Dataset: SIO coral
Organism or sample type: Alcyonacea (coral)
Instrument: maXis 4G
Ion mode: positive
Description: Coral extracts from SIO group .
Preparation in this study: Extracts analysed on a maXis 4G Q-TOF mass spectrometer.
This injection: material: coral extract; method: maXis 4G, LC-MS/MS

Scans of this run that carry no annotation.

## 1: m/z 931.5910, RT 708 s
m/z 931.5910(100) / 886.5727(14) / 885.5507(12) / 801.5576(10) / 799.5426(9) / 654.2979(20) / 653.2962(37) / 649.2228(8) / 608.2547(12) / 607.3187(7) / 607.2496(56) / 606.2479(16) / 595.2822(14) / 594.2779(23) / 593.2753(47) / 579.2601(9) / 567.2866(12) / 566.2523(27) / 565.2418(82) / 547.2275(17) / 522.2554(9) / 521.2548(20) / 520.2459(13) / 505.2511(8) / 504.2436(17) / 503.2431(22) / 494.2733(9) / 478.2670(10).

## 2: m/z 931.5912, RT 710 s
m/z 931.5908(100) / 886.5520(6) / 885.5518(14) / 800.5538(5) / 799.5447(15) / 655.2943(5) / 654.2953(16) / 653.2935(41) / 609.2639(5) / 608.2535(16) / 607.2515(33) / 606.2452(20) / 595.2814(9) / 594.2741(23) / 593.2728(60) / 579.2527(6) / 567.2898(10) / 566.2802(18) / 566.2448(30) / 565.2418(69) / 548.2319(5) / 547.2289(8) / 522.2511(5) / 521.2510(15) / 520.2418(8) / 504.2459(14) / 503.2411(28) / 477.2618(4).

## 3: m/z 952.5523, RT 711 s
m/z 952.5478(37) / 893.5200(13) / 740.4944(8) / 674.2573(7) / 642.3970(7) / 630.2275(7) / 629.2240(16) / 628.2122(7) / 618.2429(7) / 617.2426(33) / 616.2443(72) / 616.1662(9) / 615.2426(100) / 593.2853(8) / 587.2049(9) / 586.2092(23) / 573.1900(12) / 559.2236(9) / 556.1849(14) / 555.1845(26) / 544.2272(7) / 543.2200(9) / 541.1956(10) / 526.2117(13) / 525.2081(14) / 523.1890(12) / 498.2027(7) / 447.2633(7).

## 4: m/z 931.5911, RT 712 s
m/z 931.5898(100) / 887.5460(4) / 886.5527(7) / 885.5501(14) / 800.5492(4) / 799.5441(7) / 655.2969(4) / 654.2943(16) / 653.2926(35) / 608.2558(20) / 607.2496(39) / 606.2454(11) / 595.2766(4) / 594.2755(19) / 593.2714(37) / 580.2604(3) / 567.2819(6) / 567.2500(8) / 566.2803(15) / 566.2455(23) / 565.2403(56) / 547.2294(7) / 522.2545(5) / 521.2515(14) / 520.2446(4) / 504.2435(10) / 503.2404(21) / 477.2652(4).

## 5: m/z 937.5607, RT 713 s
m/z 937.5634(18) / 935.5569(100) / 934.6052(32) / 933.6027(92) / 932.6010(40) / 887.5494(24) / 655.3000(16) / 654.2970(27) / 609.2602(19) / 608.2523(18) / 607.2521(27) / 595.2841(22) / 594.2794(39) / 593.2740(21) / 580.2526(20) / 579.2610(37) / 569.2891(15) / 568.2538(21) / 567.2485(22) / 566.2454(42) / 565.2454(20) / 552.2346(19) / 535.2610(28) / 534.2591(31) / 504.2466(33) / 503.2439(38) / 494.2500(20) / 476.2584(19).

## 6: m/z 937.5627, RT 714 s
m/z 935.5549(55) / 934.6024(32) / 933.5983(100) / 932.6010(40) / 887.5630(18) / 655.3034(33) / 654.3001(25) / 609.2566(30) / 608.2541(43) / 607.2549(20) / 595.2828(72) / 594.2778(47) / 593.2763(23) / 579.2592(49) / 568.2666(28) / 567.2504(56) / 566.2466(48) / 565.2372(36) / 552.2707(20) / 535.2652(17) / 534.2614(59) / 534.2206(23) / 522.2579(22) / 521.2516(23) / 505.2534(19) / 504.2474(57) / 503.2440(27) / 448.2257(17).

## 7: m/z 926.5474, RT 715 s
m/z 926.5471(12) / 923.5297(9) / 923.0086(8) / 885.5503(27) / 871.5844(10) / 843.5412(15) / 800.5536(8) / 799.5521(12) / 654.3023(8) / 653.2964(62) / 625.3001(8) / 607.2564(47) / 606.2414(18) / 594.2832(17) / 593.2737(92) / 593.2031(10) / 579.2592(8) / 566.2878(23) / 565.2461(100) / 564.2266(8) / 547.2337(11) / 522.2522(11) / 521.2549(20) / 520.2372(15) / 515.2518(10) / 503.2444(44) / 381.3003(10) / 161.1119(8).

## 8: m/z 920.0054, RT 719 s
m/z 920.0070(100) / 918.0771(12) / 916.0421(15) / 901.9923(14) / 651.5978(10) / 641.6000(15) / 640.6003(11) / 623.5784(19) / 622.5789(19) / 607.5428(19) / 591.5447(16) / 579.5695(13) / 579.5214(10) / 578.5663(15) / 577.5535(12) / 564.5408(13) / 563.5367(24) / 551.5311(20) / 550.5196(9) / 536.5018(20) / 535.4954(12) / 519.5175(13) / 518.4814(30) / 506.5153(14) / 503.4843(15) / 491.4770(15) / 478.5028(9) / 448.4332(11).

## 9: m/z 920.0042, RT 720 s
m/z 920.0085(100) / 917.0496(14) / 651.5930(13) / 641.6060(16) / 624.5931(14) / 623.5804(27) / 622.5830(25) / 592.5474(14) / 591.5445(25) / 578.5683(21) / 577.5643(14) / 564.5412(15) / 563.5359(32) / 559.5079(14) / 552.5379(18) / 551.5320(18) / 549.5161(12) / 537.5101(11) / 536.4950(24) / 535.4921(33) / 521.4756(13) / 519.4851(11) / 518.4810(29) / 506.5135(11) / 503.4891(24) / 477.4953(19) / 476.4838(11) / 448.4413(13).

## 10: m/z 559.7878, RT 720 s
m/z 559.7899(100) / 143.0071(7).

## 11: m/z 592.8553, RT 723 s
m/z 592.8542(100) / 589.6412(12) / 561.8168(34) / 560.8120(98).

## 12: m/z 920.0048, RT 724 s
m/z 920.0023(61) / 918.0244(31) / 917.0405(14) / 916.0411(17) / 677.6204(14) / 660.6072(12) / 641.6079(11) / 640.5928(15) / 639.5878(17) / 637.6046(13) / 625.5411(12) / 623.5839(14) / 593.5519(14) / 592.5513(49) / 591.5425(100) / 578.5687(11) / 565.5114(15) / 560.5072(17) / 559.5045(22) / 553.5432(14) / 552.5356(52) / 551.5287(40) / 532.4919(17) / 531.4918(29) / 518.4778(10) / 504.4949(13) / 503.4857(14) / 477.4918(14).

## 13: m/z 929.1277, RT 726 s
m/z 929.1243(14) / 927.0949(12) / 926.9992(22) / 925.9854(23) / 885.9749(15) / 843.9476(10) / 800.9403(13) / 799.9424(24) / 654.6237(20) / 653.6106(44) / 608.5576(21) / 607.5434(34) / 606.5351(23) / 594.5733(19) / 593.5593(88) / 591.5483(10) / 579.5451(11) / 567.5612(12) / 567.5094(14) / 566.5203(32) / 565.5156(100) / 565.4666(17) / 547.4972(23) / 521.5022(25) / 503.4828(22) / 502.4732(15) / 362.3342(13) / 323.2702(15).

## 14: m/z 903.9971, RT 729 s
m/z 903.9966(100) / 886.9812(14) / 885.9747(12) / 825.9344(7) / 626.5692(15) / 625.5670(36) / 608.5542(7) / 607.5439(17) / 606.5751(16) / 593.5555(6) / 591.5372(8) / 581.5560(14) / 575.5523(6) / 566.5198(14) / 565.5126(31) / 548.5429(7) / 539.5189(18) / 538.5148(25) / 537.5049(18) / 531.4888(6) / 521.4990(24) / 520.4933(27) / 519.4833(9) / 504.4872(9) / 503.4856(23) / 493.4908(7) / 492.4865(17) / 460.4440(8).

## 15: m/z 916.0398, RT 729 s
m/z 916.0403(25) / 912.9960(25) / 899.9903(31) / 677.6232(39) / 641.6106(24) / 640.5891(47) / 639.5898(100) / 637.6191(28) / 621.5659(50) / 595.5846(32) / 591.5424(74) / 581.5383(22) / 567.5356(27) / 566.5186(41) / 565.5154(87) / 563.4915(22) / 559.4935(22) / 553.5505(24) / 552.5335(86) / 551.5316(92) / 547.4938(30) / 539.5104(22) / 538.5128(100) / 537.5028(68) / 531.4964(22) / 521.5004(40) / 504.4844(34) / 503.4825(69).

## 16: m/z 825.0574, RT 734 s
m/z 825.0590(24) / 822.9601(16) / 775.9750(8) / 744.9558(8) / 573.6882(20) / 573.4971(10) / 553.6949(21) / 552.7003(39) / 551.8997(8) / 551.6930(95) / 534.3574(9) / 521.6642(14) / 520.6592(34) / 519.6549(100) / 519.5938(11) / 367.4352(9) / 295.3657(40) / 281.3430(20) / 265.1971(9) / 183.2106(8) / 161.2101(7) / 147.1866(12) / 133.1637(12) / 123.1421(12) / 121.1609(20) / 107.1407(7) / 97.1090(11) / 95.1306(12).

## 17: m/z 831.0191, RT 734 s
m/z 831.0192(69) / 829.0873(8) / 828.0620(7) / 672.1253(9) / 576.6855(6) / 575.6942(7) / 574.6923(46) / 573.8358(10) / 573.6892(100) / 573.6339(12) / 570.1866(9) / 553.7061(7) / 552.7003(11) / 520.6491(6) / 519.6525(9) / 501.5537(9) / 319.3795(8) / 299.2954(9) / 285.2278(9) / 279.3269(35) / 180.1980(9) / 151.1882(10).

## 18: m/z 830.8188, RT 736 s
m/z 830.8181(92) / 828.7784(5) / 827.8442(6) / 826.8795(7) / 575.5543(17) / 574.5524(43) / 573.6684(8) / 573.5487(100) / 554.5638(6) / 553.5772(6) / 552.4005(5) / 551.5598(8) / 534.3939(8) / 533.3768(5) / 522.5292(6) / 521.5324(5) / 327.3379(4) / 296.3032(5) / 291.3175(5) / 280.2617(4) / 279.2566(32) / 215.2190(8) / 189.2101(10) / 135.1331(6) / 129.0809(6) / 119.1133(4).

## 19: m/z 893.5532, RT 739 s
m/z 893.5560(45) / 890.5717(24) / 889.5718(24) / 889.4586(5) / 888.5734(5) / 873.5740(4) / 797.0221(4) / 641.2835(5) / 612.2753(8) / 611.2838(17) / 610.2770(14) / 609.2654(13) / 593.2590(9) / 593.1922(4) / 592.2642(10) / 560.2281(6) / 550.2576(4) / 549.2412(5) / 548.2444(6) / 542.2161(5) / 541.2399(10) / 540.2429(44) / 539.2394(100) / 538.2642(6) / 538.2139(4) / 532.2348(4) / 517.2516(5) / 197.1098(4).

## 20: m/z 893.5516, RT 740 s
m/z 893.5526(25) / 890.5764(3) / 889.5667(6) / 616.2524(4) / 615.2543(6) / 612.2751(2) / 611.2827(4) / 610.2664(2) / 594.2466(2) / 593.2629(3) / 583.2302(2) / 555.2331(3) / 542.2584(2) / 541.2374(8) / 540.2419(36) / 539.2385(100) / 539.1367(3) / 539.0868(2) / 507.9896(2) / 239.0858(3) / 117.0923(2).

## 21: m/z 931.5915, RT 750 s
m/z 931.5919(78) / 885.5643(5) / 845.5897(8) / 844.5833(13) / 843.5502(5) / 656.3082(6) / 655.3016(6) / 654.2990(24) / 653.2966(36) / 651.2746(6) / 608.2561(17) / 607.2507(22) / 606.2413(6) / 594.2756(24) / 593.2780(15) / 592.2605(5) / 568.2925(8) / 567.2900(27) / 566.2841(94) / 565.3557(6) / 565.2781(100) / 563.2251(6) / 551.2197(6) / 547.2371(6) / 504.2474(5) / 503.2390(19) / 493.2572(6) / 446.2490(7).
